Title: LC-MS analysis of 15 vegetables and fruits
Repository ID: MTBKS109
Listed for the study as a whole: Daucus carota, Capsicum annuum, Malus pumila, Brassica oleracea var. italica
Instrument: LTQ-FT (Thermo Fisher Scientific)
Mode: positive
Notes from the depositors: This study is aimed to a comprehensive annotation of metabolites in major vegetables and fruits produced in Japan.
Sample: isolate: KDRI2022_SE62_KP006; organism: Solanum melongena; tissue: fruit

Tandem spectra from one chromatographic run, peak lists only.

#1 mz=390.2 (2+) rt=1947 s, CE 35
strong (>30%): 325.8
medium (5-30%): 352.8 504.2 317.1
weak (<5%): 381.9 326.7 130.0 505.3

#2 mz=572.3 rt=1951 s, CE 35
strong (>30%): 344.2
medium (5-30%): 554.1 407.0
weak (<5%): 197.0

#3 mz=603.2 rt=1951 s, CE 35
strong (>30%): 412.2 586.2 298.1 297.1 411.1
medium (5-30%): 585.3 279.1 558.3 280.1 251.0
weak (<5%): 430.3 252.2 557.4

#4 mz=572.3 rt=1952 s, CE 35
strong (>30%): 344.2 554.1
medium (5-30%): 407.1
weak (<5%): 197.0 345.2

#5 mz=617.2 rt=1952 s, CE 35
strong (>30%): 425.2
medium (5-30%): 309.1 408.1 599.2
weak (<5%): 600.3 327.1

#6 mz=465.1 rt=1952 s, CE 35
strong (>30%): 303.1

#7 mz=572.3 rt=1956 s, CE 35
strong (>30%): 344.2 554.1
medium (5-30%): 345.2 407.1 555.1
weak (<5%): 197.0 425.1

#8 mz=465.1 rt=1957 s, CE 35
strong (>30%): 303.1

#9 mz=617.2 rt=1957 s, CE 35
strong (>30%): 425.2
medium (5-30%): 309.1 408.1 599.2
weak (<5%): 327.1 600.3

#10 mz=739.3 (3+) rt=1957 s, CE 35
strong (>30%): 690.5 1035.1 985.5
medium (5-30%): 928.5 785.5 727.8 1026.2 681.1 684.6
weak (<5%): 656.5 864.6 657.4 835.9 675.5

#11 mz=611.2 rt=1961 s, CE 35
strong (>30%): 303.1
medium (5-30%): 465.1

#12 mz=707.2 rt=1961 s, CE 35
strong (>30%): 515.0 295.1 689.1 313.0 486.7
medium (5-30%): 340.8 513.9 531.9 616.5 358.8 469.0 681.4 678.2 678.8 409.1 697.8 532.9 653.6

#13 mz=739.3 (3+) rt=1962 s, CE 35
strong (>30%): 690.5 1035.1 985.5
medium (5-30%): 928.6 684.6 785.3 836.0 1026.2 681.1
weak (<5%): 976.7 727.6 721.0 657.2

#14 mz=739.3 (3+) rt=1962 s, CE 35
strong (>30%): 1035.0 690.4 985.4
medium (5-30%): 928.4 684.5 727.6 835.9 785.4 720.9 1026.1 656.3 976.6 892.9 680.9
weak (<5%): 657.4 986.0

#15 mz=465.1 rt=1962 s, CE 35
strong (>30%): 303.0

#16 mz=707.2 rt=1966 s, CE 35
strong (>30%): 514.9 295.1 689.1 313.0 486.9
medium (5-30%): 688.3 532.1 468.9 531.1 340.5 513.3 514.1 341.2 533.1 358.4 359.1 592.4 633.7

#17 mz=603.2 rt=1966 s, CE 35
strong (>30%): 411.1 297.1 585.2
medium (5-30%): 279.1 557.3
weak (<5%): 250.1 251.0 429.2 586.3

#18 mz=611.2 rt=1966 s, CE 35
strong (>30%): 303.0
medium (5-30%): 465.1

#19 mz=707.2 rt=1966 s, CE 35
strong (>30%): 515.0 689.3 295.1 533.1 532.1
medium (5-30%): 534.3 631.3 663.3 485.4 579.3 497.9 690.3 486.5 488.0 546.1 509.4 627.4 555.6

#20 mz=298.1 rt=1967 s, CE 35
strong (>30%): 135.9
medium (5-30%): 163.0

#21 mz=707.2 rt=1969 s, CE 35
strong (>30%): 514.8 295.1 689.1 486.5
medium (5-30%): 532.0 533.1 313.1 468.7 358.8 340.4 341.0 685.8 249.1
weak (<5%): 482.5 673.1 512.4 491.2 548.1

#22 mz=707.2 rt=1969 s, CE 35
strong (>30%): 514.8 689.2 468.9 533.1 340.5 295.1
medium (5-30%): 695.6 690.2 531.0 673.1 296.0 509.3 487.1 691.7 312.9 358.8 648.1 531.9

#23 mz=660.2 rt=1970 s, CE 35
strong (>30%): 264.0 531.1 585.2 393.0
medium (5-30%): 468.1 339.0 236.1 428.1 642.0 207.0 513.1
weak (<5%): 365.0 274.1 297.1 347.1 322.1 321.1 207.9

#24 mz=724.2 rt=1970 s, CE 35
strong (>30%): 706.7 514.8
medium (5-30%): 706.1 486.8 295.2
weak (<5%): 340.8 689.0 358.9 468.8 313.1

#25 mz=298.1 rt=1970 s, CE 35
strong (>30%): 135.9
medium (5-30%): 163.0

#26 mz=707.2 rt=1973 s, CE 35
strong (>30%): 514.9 486.8 295.1 313.1 689.1
medium (5-30%): 516.0 596.1 469.0 545.4 665.9 533.4 626.9 531.6 654.3 513.7 664.3 532.2 618.4

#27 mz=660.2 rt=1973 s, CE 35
strong (>30%): 264.0 531.0 585.2 393.0
medium (5-30%): 468.1 339.1 236.0 643.3 642.1 207.0 513.1 428.1
weak (<5%): 274.1 365.1 423.0 297.0 347.0 199.0

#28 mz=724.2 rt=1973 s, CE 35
strong (>30%): 706.7 514.8
medium (5-30%): 705.9 295.1 486.9

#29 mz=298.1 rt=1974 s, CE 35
strong (>30%): 135.9
medium (5-30%): 163.0

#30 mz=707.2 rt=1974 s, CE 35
strong (>30%): 517.1 690.9 697.8
medium (5-30%): 614.6 460.7 295.1 632.5 700.3 579.1 540.8 678.0 412.3 612.3 558.8 303.0 361.1 548.2 489.3

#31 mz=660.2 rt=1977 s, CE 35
strong (>30%): 264.0 531.1 585.2 393.0
medium (5-30%): 468.1 339.0 235.9 643.5 642.1 206.9 428.1 513.1 297.0
weak (<5%): 365.1 274.0 207.9 644.3 322.0

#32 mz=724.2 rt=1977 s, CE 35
strong (>30%): 706.8 515.0
medium (5-30%): 706.0 514.3 486.8 295.1
weak (<5%): 468.8

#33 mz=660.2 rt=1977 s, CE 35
strong (>30%): 264.0 531.0 586.2 532.1 265.0 585.2
medium (5-30%): 393.0 394.1 468.1 469.1 236.0 339.0 643.2 644.3 208.0 642.2 207.0 513.1

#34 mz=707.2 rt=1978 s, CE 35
strong (>30%): 631.9 517.2 663.4 470.2 691.3
medium (5-30%): 618.6 457.5 557.4 613.4 292.9 403.1 665.4 686.9 546.8 482.0 660.2 627.6 570.4

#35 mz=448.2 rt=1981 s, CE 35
strong (>30%): 259.2 301.1 406.1 284.1 430.2 319.2
medium (5-30%): 431.2 277.1 388.2 302.1
weak (<5%): 402.3 413.1

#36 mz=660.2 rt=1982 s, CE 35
strong (>30%): 264.0 531.1 585.2 586.2 532.2 265.1
medium (5-30%): 393.1 468.1 394.1 339.0 469.2 643.2 236.0 207.0 644.3 642.1 207.9
weak (<5%): 513.2

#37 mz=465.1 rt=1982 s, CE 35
strong (>30%): 303.1

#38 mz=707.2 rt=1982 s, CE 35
strong (>30%): 692.8 632.5 631.7 666.4 691.4 498.3 698.2 499.2 546.0 538.0 700.5 456.1 610.3 442.0
medium (5-30%): 659.2 613.2 554.1 517.3

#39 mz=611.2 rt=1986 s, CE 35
strong (>30%): 303.0
medium (5-30%): 465.1

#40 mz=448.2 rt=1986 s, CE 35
strong (>30%): 259.1 301.0 430.2 284.1 406.2 319.1
medium (5-30%): 431.2 388.2 277.1 302.0
weak (<5%): 402.3 413.2

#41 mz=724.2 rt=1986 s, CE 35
strong (>30%): 706.7 514.9 707.7
medium (5-30%): 516.0 706.1 295.1
weak (<5%): 487.7 514.1 689.1 486.7

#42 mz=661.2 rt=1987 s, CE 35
strong (>30%): 264.0 531.0 585.2 532.0 586.2 265.0
medium (5-30%): 393.0 468.1 394.2 469.1 339.0 643.2 236.1 642.2 207.0 428.0
weak (<5%): 514.1 207.9

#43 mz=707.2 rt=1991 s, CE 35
strong (>30%): 295.1 515.0
medium (5-30%): 689.1 532.0 468.8 486.8 313.1 514.1 688.2 358.8 486.1 340.9 531.0
weak (<5%): 662.7 533.1 544.3 652.3 618.0

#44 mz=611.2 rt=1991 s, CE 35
strong (>30%): 303.0
medium (5-30%): 465.0

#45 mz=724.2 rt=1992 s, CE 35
strong (>30%): 706.8 514.9
medium (5-30%): 707.8 516.0 706.0 514.2 486.9
weak (<5%): 610.3

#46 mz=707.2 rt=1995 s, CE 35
strong (>30%): 295.2 514.8 689.1
medium (5-30%): 486.9 468.9 688.2 312.9 544.3 340.7 486.3 532.1 358.5 542.3 533.1
weak (<5%): 657.4 359.2 221.2 687.4

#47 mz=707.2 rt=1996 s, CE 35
strong (>30%): 675.5 689.1 690.1 698.9 487.8 664.4 643.1 543.9 296.0 626.1 516.0 636.6 545.6 620.8 497.1
medium (5-30%): 583.6 358.8 571.3

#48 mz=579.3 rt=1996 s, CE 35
strong (>30%): 235.1 570.6 514.6 561.2 505.1 416.2 506.0 504.2 515.2 560.1 356.2 498.0
medium (5-30%): 359.4 500.2 535.8 417.2 424.2 566.8

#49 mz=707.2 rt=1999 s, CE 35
strong (>30%): 295.0 689.2 514.9 688.5 544.3 661.2
medium (5-30%): 486.7 468.7 532.2 313.1 543.5 340.8 625.5 542.3 545.2 514.3 269.1 430.1

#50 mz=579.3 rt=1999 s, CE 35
strong (>30%): 560.6 235.2 416.4 356.0 514.7 497.4 415.8 561.3 482.4
medium (5-30%): 385.5 569.7 492.3 541.5 218.1 498.8 506.5 557.7 535.1

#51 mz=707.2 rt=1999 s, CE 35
strong (>30%): 690.2 689.0 662.4 296.2 579.1 698.7
medium (5-30%): 295.2 626.3 491.5 691.9 516.0 533.7 587.2 543.9 661.2 675.8 358.7 676.4

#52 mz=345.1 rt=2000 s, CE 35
strong (>30%): 182.9 327.0 309.2
medium (5-30%): 137.0 299.2 297.1 336.1 220.9 213.0
weak (<5%): 285.2 203.0 132.9 295.2 315.1 339.9 328.1 175.1 338.7

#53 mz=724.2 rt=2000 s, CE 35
strong (>30%): 706.8 514.8
medium (5-30%): 706.0 689.1 486.9 295.1

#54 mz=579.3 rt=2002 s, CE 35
strong (>30%): 235.1 561.3 415.9 560.3 570.3 417.1 478.4 496.1 505.6 218.1
medium (5-30%): 566.8 297.0 497.5 519.4 501.4 542.1 475.3 458.8

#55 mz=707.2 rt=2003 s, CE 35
strong (>30%): 690.1 579.1 689.3 417.1
medium (5-30%): 296.1 643.5 515.9 545.7 295.1 487.0 691.3 688.5 661.2 662.3 498.8 300.7 379.9 675.8

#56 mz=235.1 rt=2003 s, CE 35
strong (>30%): 219.0
medium (5-30%): 147.9 177.1
weak (<5%): 114.9 146.9 113.9

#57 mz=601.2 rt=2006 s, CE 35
strong (>30%): 513.1 409.1
medium (5-30%): 583.2 321.1 392.2 584.2
weak (<5%): 495.0

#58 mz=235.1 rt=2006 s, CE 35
strong (>30%): 219.0
medium (5-30%): 148.0 177.0
weak (<5%): 114.9 146.9 113.9

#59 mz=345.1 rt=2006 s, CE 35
strong (>30%): 183.0 327.2 309.2
medium (5-30%): 326.4 136.9 336.4 338.6 339.5 132.9 316.2 337.4 333.3
weak (<5%): 285.2 166.9 328.4 315.3 340.2 165.1

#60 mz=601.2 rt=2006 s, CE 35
strong (>30%): 411.1 585.2 297.1
medium (5-30%): 515.2 586.3 410.4 514.1 279.0 323.1 557.2 394.2 295.1 409.1 251.1
weak (<5%): 429.2 393.4 469.1 567.2

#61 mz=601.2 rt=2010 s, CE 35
strong (>30%): 513.1 409.1
medium (5-30%): 583.2 392.2 321.0 584.2

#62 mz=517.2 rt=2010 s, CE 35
strong (>30%): 162.9 498.7 324.9 507.8 499.6
medium (5-30%): 403.2 355.0 329.1 387.4 442.3 439.8 508.6 485.2 346.4 315.0 371.2 385.5 428.1

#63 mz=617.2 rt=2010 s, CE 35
strong (>30%): 425.2
medium (5-30%): 408.2 355.1 337.1 599.2 309.1 600.3
weak (<5%): 571.2

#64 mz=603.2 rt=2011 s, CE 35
strong (>30%): 411.2 297.0 585.2
medium (5-30%): 515.2 279.1 514.2 410.3 586.2 557.2 323.1 394.2 429.2 584.3
weak (<5%): 393.2 409.2 251.0 567.2 295.2

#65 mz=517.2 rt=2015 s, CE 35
strong (>30%): 163.0 499.2 324.8
medium (5-30%): 355.1 387.3 498.4 508.8 500.2 442.2 416.1 509.6 352.3 481.1 481.8 314.3 435.4
weak (<5%): 374.1 431.2

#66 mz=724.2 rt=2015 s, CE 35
strong (>30%): 514.8 706.7
medium (5-30%): 295.0 486.9 689.0 562.2

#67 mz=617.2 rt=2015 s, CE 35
strong (>30%): 425.2
medium (5-30%): 408.1 337.0 355.1 599.1 600.2 309.1 571.2
weak (<5%): 311.2

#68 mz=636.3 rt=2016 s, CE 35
strong (>30%): 474.3
medium (5-30%): 222.2

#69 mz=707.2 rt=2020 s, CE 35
strong (>30%): 295.1 515.0
medium (5-30%): 689.2 486.8 514.3 688.4 313.1
weak (<5%): 249.0 532.2

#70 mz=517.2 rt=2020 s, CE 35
strong (>30%): 163.0 499.1 324.9
medium (5-30%): 354.8 471.3 324.3 388.3 468.2 276.0 244.4 313.1 400.3 428.2 481.5 315.0 296.8 457.2 509.4

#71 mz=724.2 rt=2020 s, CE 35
strong (>30%): 514.8 706.7
medium (5-30%): 295.1 486.9 689.2

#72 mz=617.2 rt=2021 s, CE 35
strong (>30%): 425.2
medium (5-30%): 408.1 337.1 355.1 599.2 309.1 311.1 600.2 571.2
weak (<5%): 383.3

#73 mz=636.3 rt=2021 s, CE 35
strong (>30%): 474.3
medium (5-30%): 222.1

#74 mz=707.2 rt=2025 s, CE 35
strong (>30%): 295.0 514.8
medium (5-30%): 689.2 486.9 688.3 313.1 532.0 468.9
weak (<5%): 340.8 497.1 221.1
